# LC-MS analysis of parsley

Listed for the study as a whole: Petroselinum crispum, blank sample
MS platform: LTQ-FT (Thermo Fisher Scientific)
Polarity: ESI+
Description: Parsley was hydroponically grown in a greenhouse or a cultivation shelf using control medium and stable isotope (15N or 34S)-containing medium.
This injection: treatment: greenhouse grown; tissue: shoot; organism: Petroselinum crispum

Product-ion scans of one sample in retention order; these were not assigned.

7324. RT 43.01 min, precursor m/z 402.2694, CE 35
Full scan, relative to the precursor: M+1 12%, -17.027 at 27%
major (above 30% of base peak): 385.135 | minor (below 5%): 374.298

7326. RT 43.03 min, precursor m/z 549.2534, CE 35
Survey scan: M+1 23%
major (above 30% of base peak): 212.172 / 302.367 / 371.131 / 373.996 / 506.247 / 513.564 / 531.890 / 532.629 / 541.726 | moderate (5-30%): 435.456

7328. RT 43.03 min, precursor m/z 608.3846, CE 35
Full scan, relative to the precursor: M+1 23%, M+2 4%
major (above 30% of base peak): 271.026 / 592.204 | minor (below 5%): 433.120

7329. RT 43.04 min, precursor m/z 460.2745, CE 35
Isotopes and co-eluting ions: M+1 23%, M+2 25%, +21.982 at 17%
major (above 30% of base peak): 281.144

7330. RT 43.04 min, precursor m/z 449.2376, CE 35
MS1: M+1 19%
major (above 30% of base peak): 287.164 / 431.259 | moderate (5-30%): 177.113 / 232.967 / 268.971 / 329.249 / 363.106 / 404.923 / 417.230 / 432.356

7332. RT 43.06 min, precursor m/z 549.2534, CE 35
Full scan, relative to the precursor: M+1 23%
major (above 30% of base peak): 193.193 / 211.165 / 212.240 / 302.182 / 335.045 / 373.880 / 490.169 / 531.643 / 532.393 / 533.412

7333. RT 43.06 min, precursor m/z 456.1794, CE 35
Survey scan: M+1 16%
major (above 30% of base peak): 308.052 / 327.100 | moderate (5-30%): 179.071 / 309.113 / 381.186 / 438.272 | minor (below 5%): 149.066 / 162.006 / 310.054

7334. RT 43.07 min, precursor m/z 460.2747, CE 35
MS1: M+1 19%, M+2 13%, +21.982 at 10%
major (above 30% of base peak): 281.134

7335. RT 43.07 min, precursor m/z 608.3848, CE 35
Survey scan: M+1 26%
major (above 30% of base peak): 271.130 / 592.215 | minor (below 5%): 433.199 / 504.328 / 548.329

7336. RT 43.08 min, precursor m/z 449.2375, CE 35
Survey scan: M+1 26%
major (above 30% of base peak): 287.100 / 431.218 | moderate (5-30%): 271.075 / 305.166 / 383.226 / 389.076 / 405.059 / 413.199 / 417.109 / 421.192

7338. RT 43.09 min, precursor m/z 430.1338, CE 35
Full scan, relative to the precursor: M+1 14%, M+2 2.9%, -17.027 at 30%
major (above 30% of base peak): 230.855 / 248.922 / 376.921 / 394.924 / 412.369 | moderate (5-30%): 127.044 / 144.895 / 248.258 / 411.139 / 413.086

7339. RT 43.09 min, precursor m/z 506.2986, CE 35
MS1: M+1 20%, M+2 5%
major (above 30% of base peak): 453.019 | moderate (5-30%): 411.060 | minor (below 5%): 146.933 / 191.048 / 235.040 / 471.198

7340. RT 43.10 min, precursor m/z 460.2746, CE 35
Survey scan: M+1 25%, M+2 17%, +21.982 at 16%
major (above 30% of base peak): 281.112

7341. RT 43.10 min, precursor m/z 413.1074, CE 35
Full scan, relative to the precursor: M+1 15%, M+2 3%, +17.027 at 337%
major (above 30% of base peak): 289.048 / 369.204 / 394.677 | moderate (5-30%): 244.967 / 251.181 / 308.198 / 326.965 / 335.282 / 357.305 / 396.253

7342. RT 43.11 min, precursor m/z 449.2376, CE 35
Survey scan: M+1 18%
major (above 30% of base peak): 287.147 / 431.155 | moderate (5-30%): 215.210 / 233.104 / 269.156 / 361.065 / 389.147 / 405.093 / 413.297 / 417.284

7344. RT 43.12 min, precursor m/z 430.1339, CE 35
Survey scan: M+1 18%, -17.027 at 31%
major (above 30% of base peak): 230.841 / 248.847 / 394.993 / 412.391 | moderate (5-30%): 145.111 / 359.206 / 376.100 / 376.981 / 394.047 / 411.359

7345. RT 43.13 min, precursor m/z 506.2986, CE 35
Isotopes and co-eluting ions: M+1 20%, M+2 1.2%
major (above 30% of base peak): 453.086 | moderate (5-30%): 410.973 | minor (below 5%): 147.067 / 191.037 / 234.995 / 471.400

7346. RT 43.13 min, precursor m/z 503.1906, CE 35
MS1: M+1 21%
major (above 30% of base peak): 311.183 / 323.106 | moderate (5-30%): 161.046 / 175.095 / 291.102 / 341.159 / 485.097 | minor (below 5%): 187.079 / 217.069 / 371.058

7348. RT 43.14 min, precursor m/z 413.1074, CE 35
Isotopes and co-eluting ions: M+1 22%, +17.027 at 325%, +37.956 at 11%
major (above 30% of base peak): 289.089 / 369.349 / 394.332 / 395.382 | moderate (5-30%): 164.889 / 240.093 / 251.097 / 337.105 / 353.374 / 354.947

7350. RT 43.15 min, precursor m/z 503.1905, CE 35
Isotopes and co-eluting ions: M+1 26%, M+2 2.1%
major (above 30% of base peak): 311.200 / 323.051 | moderate (5-30%): 161.011 / 175.072 / 291.120 / 341.136 / 485.119 | minor (below 5%): 179.043 / 187.028 / 217.136

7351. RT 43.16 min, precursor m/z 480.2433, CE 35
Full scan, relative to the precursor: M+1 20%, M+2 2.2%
major (above 30% of base peak): 462.310 | moderate (5-30%): 169.138 / 196.900 / 318.211 / 408.873 / 420.492 / 444.199 / 445.074 / 450.125 / 463.212

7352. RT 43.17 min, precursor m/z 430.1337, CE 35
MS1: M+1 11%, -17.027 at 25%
major (above 30% of base peak): 248.822 / 385.112 / 411.274 / 412.300 | moderate (5-30%): 230.903 / 309.309 / 376.883 / 385.906 / 413.029 / 420.289

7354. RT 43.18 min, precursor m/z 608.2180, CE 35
major (above 30% of base peak): 393.069 / 591.169 | moderate (5-30%): 181.066 / 205.062 / 247.137 / 289.154 / 375.103 / 410.908 / 428.313 / 428.934

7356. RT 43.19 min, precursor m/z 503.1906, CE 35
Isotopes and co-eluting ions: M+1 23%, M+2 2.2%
major (above 30% of base peak): 311.209 / 323.113 | moderate (5-30%): 160.967 / 175.052 / 217.108 / 291.219 / 341.264 / 485.139 | minor (below 5%): 187.095 / 279.140

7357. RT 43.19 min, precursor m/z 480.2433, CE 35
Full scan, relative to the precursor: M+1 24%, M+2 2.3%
major (above 30% of base peak): 462.153 | moderate (5-30%): 192.912 / 196.988 / 318.125 / 336.257 / 408.765 / 436.326 / 444.210 / 445.057 / 463.131

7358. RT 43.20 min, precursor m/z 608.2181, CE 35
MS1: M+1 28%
major (above 30% of base peak): 205.099 / 393.158 / 591.245 | moderate (5-30%): 181.136 / 230.970 / 247.083 / 289.111 / 375.127 / 410.919 / 428.757

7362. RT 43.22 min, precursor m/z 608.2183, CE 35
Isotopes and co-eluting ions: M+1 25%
major (above 30% of base peak): 205.007 / 247.082 / 289.136 / 393.020 / 410.972 / 428.794 / 591.270 | moderate (5-30%): 181.029 / 271.165 / 374.920

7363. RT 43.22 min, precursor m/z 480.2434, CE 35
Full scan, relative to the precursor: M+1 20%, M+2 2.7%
major (above 30% of base peak): 196.977 / 462.226 | moderate (5-30%): 317.775 / 417.293 / 418.137 / 419.729 / 444.454 / 445.281 / 463.055 / 465.158

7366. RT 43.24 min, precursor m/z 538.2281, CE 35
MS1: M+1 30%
major (above 30% of base peak): 340.972 / 502.852 | moderate (5-30%): 311.194 / 323.117 / 358.936 | minor (below 5%): 329.200 / 520.230

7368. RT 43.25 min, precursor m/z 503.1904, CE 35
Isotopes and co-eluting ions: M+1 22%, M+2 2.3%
major (above 30% of base peak): 312.100 / 323.194 / 324.242 | moderate (5-30%): 160.967 / 174.973 / 292.165 / 311.129 / 341.144 / 342.180 / 486.189

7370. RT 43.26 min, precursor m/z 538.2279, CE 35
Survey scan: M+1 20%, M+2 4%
major (above 30% of base peak): 341.095 / 502.892 | moderate (5-30%): 311.116 / 323.118 / 358.791 / 502.220 | minor (below 5%): 279.190 / 329.059 / 340.242 / 520.204

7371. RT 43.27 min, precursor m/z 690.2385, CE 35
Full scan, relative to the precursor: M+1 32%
major (above 30% of base peak): 270.128 / 420.230 / 558.180 | moderate (5-30%): 271.102 / 288.109 / 384.200 / 402.190 / 421.194 / 540.212 / 559.252

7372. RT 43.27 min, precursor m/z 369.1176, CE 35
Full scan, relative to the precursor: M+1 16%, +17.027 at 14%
major (above 30% of base peak): 193.097 / 215.021 / 235.070 | moderate (5-30%): 187.068 / 196.979 / 277.029 / 304.992 / 323.114 / 333.126 / 351.095

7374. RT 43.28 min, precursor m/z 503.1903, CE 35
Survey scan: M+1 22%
major (above 30% of base peak): 312.192 / 323.182 / 324.238 | moderate (5-30%): 161.003 / 161.960 / 292.128 / 311.169 / 341.013 / 342.071 / 486.159

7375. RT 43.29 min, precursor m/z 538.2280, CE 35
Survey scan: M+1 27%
major (above 30% of base peak): 341.039 / 502.924 | moderate (5-30%): 311.165 / 323.117 / 358.808 / 502.294 | minor (below 5%): 192.995 / 279.177 / 329.181 / 472.786

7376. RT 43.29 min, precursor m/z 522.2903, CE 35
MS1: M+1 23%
major (above 30% of base peak): 468.869 / 478.319 | moderate (5-30%): 274.223 / 426.977 / 504.153 / 505.264 | minor (below 5%): 249.877 / 440.443 / 441.235 / 465.489

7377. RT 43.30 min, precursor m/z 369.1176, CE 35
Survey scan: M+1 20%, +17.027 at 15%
major (above 30% of base peak): 193.133 / 215.028 / 350.982 | moderate (5-30%): 136.904 / 197.016 / 233.135 / 235.096 / 277.005 / 333.109 | minor (below 5%): 305.107

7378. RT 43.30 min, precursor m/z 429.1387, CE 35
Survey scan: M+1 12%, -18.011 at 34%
major (above 30% of base peak): 162.972 / 215.941 / 253.101 / 339.068 / 341.119 / 369.107 / 385.275 / 401.141 / 410.105 / 411.355

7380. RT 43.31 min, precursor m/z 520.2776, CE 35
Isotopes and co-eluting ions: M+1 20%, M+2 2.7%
major (above 30% of base peak): 467.125 | moderate (5-30%): 425.015 / 466.388 / 484.836 | minor (below 5%): 248.972 / 336.929 / 439.072 / 484.157 / 503.218

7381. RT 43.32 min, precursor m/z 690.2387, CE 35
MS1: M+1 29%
major (above 30% of base peak): 270.066 / 420.162 / 540.235 / 558.230 | moderate (5-30%): 252.216 / 271.091 / 288.173 / 379.176 / 384.266 / 402.198

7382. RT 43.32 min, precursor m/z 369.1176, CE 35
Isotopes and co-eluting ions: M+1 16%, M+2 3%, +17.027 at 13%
major (above 30% of base peak): 193.055 / 215.005 / 235.084 / 351.125 | moderate (5-30%): 141.040 / 155.095 / 196.982 / 277.071 / 333.175 | minor (below 5%): 305.126

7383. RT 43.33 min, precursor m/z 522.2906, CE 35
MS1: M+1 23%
major (above 30% of base peak): 469.030 | moderate (5-30%): 427.063 / 466.972 / 468.397 / 478.245 / 486.482 / 504.253 | minor (below 5%): 248.940 / 441.191 / 487.191

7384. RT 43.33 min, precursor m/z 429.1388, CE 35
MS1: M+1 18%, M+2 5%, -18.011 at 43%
major (above 30% of base peak): 249.190 / 269.065 / 307.227 / 325.281 / 341.215 / 393.281 / 410.966 / 414.098 | moderate (5-30%): 175.079 / 399.168

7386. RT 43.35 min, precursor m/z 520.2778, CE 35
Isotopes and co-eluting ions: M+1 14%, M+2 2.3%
major (above 30% of base peak): 466.900 | moderate (5-30%): 484.692 | minor (below 5%): 248.997 / 293.112 / 424.977 / 439.083

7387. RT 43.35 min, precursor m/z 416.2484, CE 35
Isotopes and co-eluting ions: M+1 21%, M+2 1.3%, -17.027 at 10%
major (above 30% of base peak): 399.089 | moderate (5-30%): 234.953 / 352.962 | minor (below 5%): 147.081 / 190.978 / 279.013 / 323.009

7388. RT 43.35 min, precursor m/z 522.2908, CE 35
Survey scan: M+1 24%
major (above 30% of base peak): 469.084 | moderate (5-30%): 467.048 / 468.387 / 486.475 | minor (below 5%): 427.026 / 478.380 / 487.101 / 504.331

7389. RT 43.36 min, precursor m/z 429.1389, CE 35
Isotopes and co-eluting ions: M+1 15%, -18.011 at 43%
major (above 30% of base peak): 229.009 / 248.920 / 339.395 / 340.960 / 364.236 / 368.163 / 369.300 / 371.080 / 401.281 / 411.178

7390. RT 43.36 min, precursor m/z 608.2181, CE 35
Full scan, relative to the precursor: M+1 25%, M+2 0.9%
major (above 30% of base peak): 271.064 | moderate (5-30%): 433.127 / 447.231 / 591.245 | minor (below 5%): 204.947 / 394.019 / 411.373 / 429.806 / 581.220 / 592.186

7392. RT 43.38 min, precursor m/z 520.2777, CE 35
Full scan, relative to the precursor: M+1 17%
major (above 30% of base peak): 466.954 | moderate (5-30%): 424.991 / 484.693 | minor (below 5%): 191.048 / 249.011 / 337.059 / 439.106

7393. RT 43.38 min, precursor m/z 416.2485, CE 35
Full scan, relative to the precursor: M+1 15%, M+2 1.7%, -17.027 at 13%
major (above 30% of base peak): 399.130 | moderate (5-30%): 353.025 | minor (below 5%): 147.061 / 191.049 / 234.917 / 279.021 / 323.120

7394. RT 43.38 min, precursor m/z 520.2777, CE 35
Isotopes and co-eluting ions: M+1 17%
major (above 30% of base peak): 467.424 / 468.091 | moderate (5-30%): 477.347 / 485.838 | minor (below 5%): 294.057 / 425.940 / 440.111

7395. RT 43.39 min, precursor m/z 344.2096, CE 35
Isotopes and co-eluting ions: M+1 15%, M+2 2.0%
major (above 30% of base peak): 204.006 / 316.158 / 325.314 / 326.298 / 328.119 / 330.039 | moderate (5-30%): 114.923 / 164.047 / 238.165 / 283.174

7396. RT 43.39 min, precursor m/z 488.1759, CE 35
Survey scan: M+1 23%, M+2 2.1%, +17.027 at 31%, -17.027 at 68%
major (above 30% of base peak): 306.912 / 470.368 | moderate (5-30%): 163.071 / 270.770 / 288.211 / 289.011 / 312.136 / 326.028 / 388.700 / 456.418

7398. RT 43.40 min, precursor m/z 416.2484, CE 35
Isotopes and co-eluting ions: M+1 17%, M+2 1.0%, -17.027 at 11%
major (above 30% of base peak): 399.134 | moderate (5-30%): 234.903 / 352.876 | minor (below 5%): 147.064 / 190.924 / 278.965 / 323.190

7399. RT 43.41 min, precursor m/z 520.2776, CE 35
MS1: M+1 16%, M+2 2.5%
major (above 30% of base peak): 467.936 | minor (below 5%): 425.839 / 440.062 / 485.268 / 485.977 / 503.229

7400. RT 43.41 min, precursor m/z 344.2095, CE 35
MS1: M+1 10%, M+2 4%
major (above 30% of base peak): 298.195 / 326.018 / 329.193 | moderate (5-30%): 259.222 / 260.100 / 281.151 / 282.231 / 285.339 / 317.364 / 328.071

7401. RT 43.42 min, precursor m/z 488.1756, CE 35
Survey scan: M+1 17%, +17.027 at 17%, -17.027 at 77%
major (above 30% of base peak): 288.943 / 307.080 / 470.504 | moderate (5-30%): 162.961 / 253.203 / 271.314 / 326.213 / 410.768 / 469.718 / 471.180

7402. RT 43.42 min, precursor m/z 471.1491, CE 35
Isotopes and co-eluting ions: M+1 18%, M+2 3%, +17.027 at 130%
major (above 30% of base peak): 425.203 / 427.286 | moderate (5-30%): 309.169 / 347.302 / 348.209 / 398.178 / 412.797 / 424.348 / 452.824 / 453.791

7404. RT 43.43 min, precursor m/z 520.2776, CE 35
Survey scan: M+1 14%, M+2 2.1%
major (above 30% of base peak): 467.854 | moderate (5-30%): 485.786 | minor (below 5%): 250.001 / 425.987 / 440.174

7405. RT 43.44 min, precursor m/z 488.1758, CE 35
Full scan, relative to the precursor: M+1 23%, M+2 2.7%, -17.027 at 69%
major (above 30% of base peak): 288.983 / 307.070 / 470.733 | moderate (5-30%): 162.956 / 444.020 / 452.766 | minor (below 5%): 145.029 / 288.302 / 335.329 / 442.097

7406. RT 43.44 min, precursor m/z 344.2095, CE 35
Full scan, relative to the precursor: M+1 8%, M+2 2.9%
major (above 30% of base peak): 242.882 / 271.285 / 280.271 / 288.294 / 310.938 / 315.909 / 320.204 / 325.390 / 326.282 / 327.146

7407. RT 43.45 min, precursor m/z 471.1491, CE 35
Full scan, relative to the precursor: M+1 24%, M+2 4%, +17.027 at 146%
major (above 30% of base peak): 425.330 / 427.311 / 452.961 | moderate (5-30%): 289.258 / 294.141 / 407.243 / 424.480 / 426.501 / 439.064 / 461.791

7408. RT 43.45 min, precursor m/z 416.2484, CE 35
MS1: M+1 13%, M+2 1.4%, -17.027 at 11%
major (above 30% of base peak): 399.152 / 400.166 | moderate (5-30%): 352.872 / 354.007 | minor (below 5%): 147.065 / 190.845 / 234.941 / 236.054 / 278.921 / 324.169

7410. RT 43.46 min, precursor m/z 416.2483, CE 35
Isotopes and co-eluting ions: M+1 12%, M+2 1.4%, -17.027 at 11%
major (above 30% of base peak): 399.403 / 400.280 | moderate (5-30%): 353.934 | minor (below 5%): 147.003 / 190.872 / 234.998 / 279.126 / 280.128 / 324.178 / 353.078

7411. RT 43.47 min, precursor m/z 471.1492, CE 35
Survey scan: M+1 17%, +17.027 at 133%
major (above 30% of base peak): 424.306 / 427.269 / 453.118 | moderate (5-30%): 348.222 / 355.251 / 368.159 / 425.191 / 434.811 / 443.266 / 455.923

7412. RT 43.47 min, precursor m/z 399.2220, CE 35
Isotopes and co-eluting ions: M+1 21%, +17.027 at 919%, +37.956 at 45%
major (above 30% of base peak): 146.923 / 177.062 / 190.806 / 235.030 / 264.874 / 278.930 / 297.129 / 353.237 | moderate (5-30%): 340.719 / 355.308

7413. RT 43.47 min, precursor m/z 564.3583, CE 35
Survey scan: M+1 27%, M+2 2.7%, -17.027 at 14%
major (above 30% of base peak): 547.134 | moderate (5-30%): 473.228

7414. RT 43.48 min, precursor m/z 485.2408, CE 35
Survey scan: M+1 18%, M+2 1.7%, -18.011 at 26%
major (above 30% of base peak): 323.245 / 441.204 / 467.228 | moderate (5-30%): 288.972 / 305.102 / 333.103 / 335.171 / 398.261 / 449.210 / 468.363

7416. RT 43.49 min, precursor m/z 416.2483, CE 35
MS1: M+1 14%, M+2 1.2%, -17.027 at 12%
major (above 30% of base peak): 399.080 / 400.131 | moderate (5-30%): 353.075 / 354.043 | minor (below 5%): 146.942 / 191.010 / 234.907 / 236.041 / 278.957 / 324.131

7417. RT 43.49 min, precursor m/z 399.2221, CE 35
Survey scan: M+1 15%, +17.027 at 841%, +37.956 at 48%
major (above 30% of base peak): 147.003 / 190.939 / 234.946 / 278.795 / 352.882 | moderate (5-30%): 132.949 / 176.988 / 295.190 / 297.255 / 323.074

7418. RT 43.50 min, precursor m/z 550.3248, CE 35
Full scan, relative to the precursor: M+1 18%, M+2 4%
major (above 30% of base peak): 497.075 | moderate (5-30%): 191.012 / 235.004 / 454.960 | minor (below 5%): 278.914 / 323.032

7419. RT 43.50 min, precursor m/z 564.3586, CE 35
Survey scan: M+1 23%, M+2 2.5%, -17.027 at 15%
major (above 30% of base peak): 547.121 | moderate (5-30%): 473.179

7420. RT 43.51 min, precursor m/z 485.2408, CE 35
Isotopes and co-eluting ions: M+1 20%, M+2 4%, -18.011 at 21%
major (above 30% of base peak): 441.315 / 467.249 | moderate (5-30%): 289.084 / 323.124 / 333.104 / 335.148 / 353.160 / 398.062 / 425.490 / 468.347

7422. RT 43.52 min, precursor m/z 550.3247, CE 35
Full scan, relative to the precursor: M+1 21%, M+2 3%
major (above 30% of base peak): 497.184 | moderate (5-30%): 191.000 / 235.075 / 455.146 / 496.517 | minor (below 5%): 278.946 / 322.987

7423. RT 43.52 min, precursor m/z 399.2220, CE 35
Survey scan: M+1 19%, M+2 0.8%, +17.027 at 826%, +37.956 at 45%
major (above 30% of base peak): 147.027 / 190.916 / 234.885 / 278.911 / 352.865 | moderate (5-30%): 132.994 / 207.131 / 295.074 / 296.955 / 323.094

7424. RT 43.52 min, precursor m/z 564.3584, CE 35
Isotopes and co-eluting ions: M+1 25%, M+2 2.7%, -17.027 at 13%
major (above 30% of base peak): 547.182 | moderate (5-30%): 473.119 | minor (below 5%): 510.989

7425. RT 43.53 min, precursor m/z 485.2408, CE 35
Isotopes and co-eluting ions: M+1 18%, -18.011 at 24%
major (above 30% of base peak): 441.206 / 467.288 | moderate (5-30%): 289.162 / 323.222 / 333.185 / 335.041 / 353.219 / 398.483 / 399.327 / 470.279

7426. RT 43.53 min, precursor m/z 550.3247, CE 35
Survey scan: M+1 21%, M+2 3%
major (above 30% of base peak): 497.097 | moderate (5-30%): 454.978 / 498.123 | minor (below 5%): 190.972 / 234.929 / 278.909 / 322.925

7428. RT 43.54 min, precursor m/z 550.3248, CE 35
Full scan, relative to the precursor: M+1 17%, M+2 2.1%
major (above 30% of base peak): 497.018 | moderate (5-30%): 191.019 / 234.980 / 455.184 | minor (below 5%): 279.047 / 323.001

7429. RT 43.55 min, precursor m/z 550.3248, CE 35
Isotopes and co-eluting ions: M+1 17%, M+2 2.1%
major (above 30% of base peak): 497.035 | moderate (5-30%): 498.185 | minor (below 5%): 190.974 / 234.955 / 278.909 / 323.139 / 454.991

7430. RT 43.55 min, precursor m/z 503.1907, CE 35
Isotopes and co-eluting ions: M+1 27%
major (above 30% of base peak): 311.063 / 323.227 / 341.058 / 485.279 | moderate (5-30%): 175.021 / 275.092 / 382.335 / 442.670 / 458.362 / 467.320

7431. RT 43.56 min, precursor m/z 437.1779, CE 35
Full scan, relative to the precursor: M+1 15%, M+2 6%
major (above 30% of base peak): 379.175

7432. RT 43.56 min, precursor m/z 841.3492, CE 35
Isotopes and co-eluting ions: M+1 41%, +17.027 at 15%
major (above 30% of base peak): 647.244 / 679.236 / 684.165 / 809.221 | moderate (5-30%): 464.277 / 522.281 / 626.286 / 652.326 / 670.037 / 791.358

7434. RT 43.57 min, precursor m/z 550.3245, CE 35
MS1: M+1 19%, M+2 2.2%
major (above 30% of base peak): 497.077 | moderate (5-30%): 455.010 / 498.097 | minor (below 5%): 190.956 / 235.017 / 278.921

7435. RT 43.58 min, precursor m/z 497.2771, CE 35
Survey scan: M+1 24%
major (above 30% of base peak): 146.992 / 191.059 / 235.054 / 455.053 / 479.220 | moderate (5-30%): 278.891 / 322.947 / 437.068 / 453.067 / 480.363

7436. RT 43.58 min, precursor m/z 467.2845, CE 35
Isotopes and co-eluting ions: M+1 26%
major (above 30% of base peak): 147.002 / 305.030 / 439.085 / 449.357 | moderate (5-30%): 191.106 / 205.109 / 248.962 / 287.133 / 293.016 / 438.368

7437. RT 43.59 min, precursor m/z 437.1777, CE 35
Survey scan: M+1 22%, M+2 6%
major (above 30% of base peak): 379.257 | minor (below 5%): 400.979

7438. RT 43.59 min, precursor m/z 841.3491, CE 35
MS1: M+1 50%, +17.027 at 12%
major (above 30% of base peak): 647.248 / 679.232 / 684.133 / 809.199 | moderate (5-30%): 522.289 / 626.217 / 629.202 / 652.308 / 670.159 / 791.299

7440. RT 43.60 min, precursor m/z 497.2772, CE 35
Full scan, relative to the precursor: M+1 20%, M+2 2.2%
major (above 30% of base peak): 146.932 / 190.969 / 234.952 / 454.966 / 479.078 | moderate (5-30%): 278.886 / 323.049 / 366.897 / 453.280 / 480.239

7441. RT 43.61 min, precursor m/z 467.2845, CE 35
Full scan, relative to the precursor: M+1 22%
major (above 30% of base peak): 305.251 / 439.213 / 449.365 | moderate (5-30%): 147.033 / 191.148 / 235.100 / 269.003 / 286.859 / 407.265 / 431.390

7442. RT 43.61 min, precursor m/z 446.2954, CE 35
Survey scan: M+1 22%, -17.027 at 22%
major (above 30% of base peak): 429.139 | minor (below 5%): 147.066

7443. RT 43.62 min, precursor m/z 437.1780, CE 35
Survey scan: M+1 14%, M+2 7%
major (above 30% of base peak): 379.312 | minor (below 5%): 418.140

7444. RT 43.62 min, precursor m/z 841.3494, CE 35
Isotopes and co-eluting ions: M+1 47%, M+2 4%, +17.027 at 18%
major (above 30% of base peak): 647.279 / 679.175 / 684.190 / 809.260 | moderate (5-30%): 626.271 / 629.212 / 652.288 / 670.189 / 791.300 | minor (below 5%): 603.245

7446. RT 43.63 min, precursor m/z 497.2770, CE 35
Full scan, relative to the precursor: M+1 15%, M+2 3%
major (above 30% of base peak): 147.004 / 190.920 / 235.053 / 455.064 / 479.186 | moderate (5-30%): 278.975 / 314.082 / 323.035 / 366.836 / 453.253

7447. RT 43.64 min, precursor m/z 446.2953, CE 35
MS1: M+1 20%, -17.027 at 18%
major (above 30% of base peak): 429.180

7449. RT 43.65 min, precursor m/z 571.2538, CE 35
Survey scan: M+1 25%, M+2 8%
major (above 30% of base peak): 553.243 | minor (below 5%): 311.195 / 401.953 / 527.168 / 554.309 / 561.523

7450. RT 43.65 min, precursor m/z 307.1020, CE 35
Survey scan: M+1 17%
major (above 30% of base peak): 205.050 / 289.020 / 290.099 | moderate (5-30%): 126.892 / 163.050 / 187.163 / 246.088 / 271.200 / 279.187 / 292.274

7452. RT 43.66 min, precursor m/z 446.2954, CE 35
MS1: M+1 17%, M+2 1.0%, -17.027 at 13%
major (above 30% of base peak): 429.186 | minor (below 5%): 147.053

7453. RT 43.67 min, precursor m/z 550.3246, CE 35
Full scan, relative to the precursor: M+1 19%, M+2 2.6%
major (above 30% of base peak): 498.314 / 499.130 | moderate (5-30%): 456.092 / 457.090 / 497.544 | minor (below 5%): 190.906 / 235.020 / 236.030 / 236.975 / 323.970

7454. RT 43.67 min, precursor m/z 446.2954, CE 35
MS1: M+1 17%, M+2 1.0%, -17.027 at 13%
major (above 30% of base peak): 430.244

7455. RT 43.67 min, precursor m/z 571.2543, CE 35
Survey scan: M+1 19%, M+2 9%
major (above 30% of base peak): 553.201 | moderate (5-30%): 554.397 | minor (below 5%): 473.298 / 506.605 / 529.448 / 530.879 / 534.413

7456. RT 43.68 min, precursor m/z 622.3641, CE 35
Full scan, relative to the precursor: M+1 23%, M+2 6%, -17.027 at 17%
major (above 30% of base peak): 605.141 | moderate (5-30%): 587.230 | minor (below 5%): 235.035 / 279.109 / 323.097 / 367.164 / 411.078 / 517.251 / 559.171

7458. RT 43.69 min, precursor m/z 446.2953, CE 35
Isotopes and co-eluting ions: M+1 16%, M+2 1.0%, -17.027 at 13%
major (above 30% of base peak): 430.107

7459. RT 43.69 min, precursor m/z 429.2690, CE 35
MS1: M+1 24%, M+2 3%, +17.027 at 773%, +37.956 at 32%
major (above 30% of base peak): 132.976 / 147.027 / 177.051 / 221.083 / 308.986 / 341.133 / 385.246 | moderate (5-30%): 190.829 / 265.035 / 297.026

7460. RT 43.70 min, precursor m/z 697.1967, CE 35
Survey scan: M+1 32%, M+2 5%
major (above 30% of base peak): 271.068 / 433.116 / 565.048 | moderate (5-30%): 403.158 | minor (below 5%): 313.092 / 367.146 / 678.277

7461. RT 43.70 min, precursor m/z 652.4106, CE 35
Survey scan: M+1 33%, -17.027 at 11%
major (above 30% of base peak): 635.157 | minor (below 5%): 353.072 / 397.049 / 547.351 / 591.204

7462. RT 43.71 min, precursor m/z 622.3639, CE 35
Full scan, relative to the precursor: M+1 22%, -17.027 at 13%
major (above 30% of base peak): 605.136 | moderate (5-30%): 587.272 | minor (below 5%): 235.011 / 279.052 / 309.186 / 323.125 / 367.153 / 517.266 / 559.124 / 561.250

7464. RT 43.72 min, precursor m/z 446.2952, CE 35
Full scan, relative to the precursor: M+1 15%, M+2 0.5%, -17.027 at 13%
major (above 30% of base peak): 430.226

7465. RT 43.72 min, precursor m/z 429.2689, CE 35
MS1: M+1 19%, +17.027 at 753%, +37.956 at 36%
major (above 30% of base peak): 132.987 / 147.012 / 177.060 / 221.058 / 265.002 / 341.113 / 385.077 | moderate (5-30%): 190.996 / 297.174 / 309.190

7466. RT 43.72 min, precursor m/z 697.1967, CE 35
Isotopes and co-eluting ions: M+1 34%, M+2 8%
major (above 30% of base peak): 271.065 / 433.087 / 565.067 | moderate (5-30%): 403.237 | minor (below 5%): 313.107 / 367.217

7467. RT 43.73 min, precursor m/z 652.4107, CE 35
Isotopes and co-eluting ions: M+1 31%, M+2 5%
major (above 30% of base peak): 635.217 | moderate (5-30%): 634.600 | minor (below 5%): 265.096 / 309.049 / 353.112 / 397.189 / 547.287 / 591.151

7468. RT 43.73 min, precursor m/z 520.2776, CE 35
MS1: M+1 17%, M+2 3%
major (above 30% of base peak): 466.932 | moderate (5-30%): 484.863 | minor (below 5%): 191.072 / 249.018 / 293.064 / 336.944 / 425.016 / 439.051 / 484.122

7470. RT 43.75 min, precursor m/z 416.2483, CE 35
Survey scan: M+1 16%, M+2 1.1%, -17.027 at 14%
major (above 30% of base peak): 399.101 | moderate (5-30%): 352.951 | minor (below 5%): 147.004 / 191.073 / 235.141 / 278.976

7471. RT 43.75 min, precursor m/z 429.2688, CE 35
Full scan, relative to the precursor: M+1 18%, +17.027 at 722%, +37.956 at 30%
major (above 30% of base peak): 132.988 / 146.992 / 177.056 / 221.067 / 264.942 / 341.161 / 385.131 | moderate (5-30%): 191.104 / 308.993 / 410.867

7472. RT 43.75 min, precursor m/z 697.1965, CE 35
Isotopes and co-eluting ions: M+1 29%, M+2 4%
major (above 30% of base peak): 271.065 / 433.051 / 565.014 | moderate (5-30%): 403.054 | minor (below 5%): 313.195

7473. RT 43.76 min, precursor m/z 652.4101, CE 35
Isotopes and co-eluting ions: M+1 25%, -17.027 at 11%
major (above 30% of base peak): 635.213 | minor (below 5%): 309.183 / 353.095 / 397.141 / 547.317 / 591.380

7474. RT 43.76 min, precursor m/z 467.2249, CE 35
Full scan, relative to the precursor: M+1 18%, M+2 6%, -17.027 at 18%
major (above 30% of base peak): 287.072 / 305.033 / 449.136 | moderate (5-30%): 269.219 / 345.156 / 407.244 / 421.159 / 440.536 / 450.337 | minor (below 5%): 379.434

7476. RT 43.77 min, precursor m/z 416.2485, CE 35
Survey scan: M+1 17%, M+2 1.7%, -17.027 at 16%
major (above 30% of base peak): 399.094 | moderate (5-30%): 352.904 | minor (below 5%): 147.036 / 191.000 / 235.054 / 278.887 / 323.063
